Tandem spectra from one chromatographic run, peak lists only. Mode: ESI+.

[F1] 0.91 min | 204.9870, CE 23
189.9626|14
198.8369|12
204.9872|100

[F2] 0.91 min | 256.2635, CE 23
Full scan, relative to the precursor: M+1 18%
256.2633|100

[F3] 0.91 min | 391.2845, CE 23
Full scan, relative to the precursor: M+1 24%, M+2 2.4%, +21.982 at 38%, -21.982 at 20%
63.3166|79
77.6642|100
84.3486|78
113.5721|75
123.0934|81
172.3866|75
181.2918|84
197.8227|85
210.7486|74
222.0416|88
377.6430|94

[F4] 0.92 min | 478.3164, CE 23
118.9575|83
147.0543|97
164.8217|94
219.0255|100
236.8707|97
409.4360|94

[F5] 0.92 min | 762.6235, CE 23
80.9477|16
107.9669|13
301.9403|14
305.1192|10
326.0817|11
508.0701|11
652.9165|13
663.3795|13
762.6228|100

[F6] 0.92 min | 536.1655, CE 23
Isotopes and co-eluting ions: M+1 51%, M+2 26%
102.0904|8
107.8872|7
117.0260|8
167.0555|15
239.0939|9
281.0512|27
299.0617|100
359.0284|11
415.0372|40
503.1069|33

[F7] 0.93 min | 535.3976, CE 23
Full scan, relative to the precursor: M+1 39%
202.0891|16
203.0689|8
225.2691|10
299.0618|53
302.8755|9
313.6753|8
415.0368|30
447.4235|10
491.5587|10
502.7500|8
503.1093|17
535.3965|100

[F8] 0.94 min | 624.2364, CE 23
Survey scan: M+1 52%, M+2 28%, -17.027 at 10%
88.0508|15
91.0253|15
106.9549|16
182.1408|18
216.9951|16
221.0844|58
239.0949|61
295.1039|100
299.0596|21
369.1234|50

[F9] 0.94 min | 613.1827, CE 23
72.9041|20
219.0111|18
239.0957|22
244.7280|18
252.0745|17
296.7056|18
355.0690|27
356.0709|61
357.0678|100
358.0683|100
613.1806|27

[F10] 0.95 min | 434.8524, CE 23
52.9057|85
58.9011|83
76.0970|81
76.9299|82
124.0725|95
140.0034|93
148.0578|100
341.0260|94

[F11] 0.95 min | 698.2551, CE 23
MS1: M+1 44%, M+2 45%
73.7427|83
75.0076|86
87.4874|100
126.5316|88
221.0852|96
239.1170|86
336.5273|100

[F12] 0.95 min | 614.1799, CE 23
88.8992|31
135.1161|35
212.0133|41
357.0699|38
359.0655|82
375.0908|44
397.3308|56
415.3100|34
425.3626|100
429.8474|34
453.3944|68
471.9971|39
488.0518|45

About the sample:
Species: Homo sapiens
MS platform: Thermo Orbitrap Exploris 240
Preparation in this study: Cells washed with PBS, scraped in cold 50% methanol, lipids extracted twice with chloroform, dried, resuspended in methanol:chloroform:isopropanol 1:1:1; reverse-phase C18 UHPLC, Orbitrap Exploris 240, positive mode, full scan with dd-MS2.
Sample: material: cultured fibroblast cells; treatment: HCMV infection (TB40/E-GFP); time: 72 hours post infection; strain: HFF-hTERT fibroblasts
Project: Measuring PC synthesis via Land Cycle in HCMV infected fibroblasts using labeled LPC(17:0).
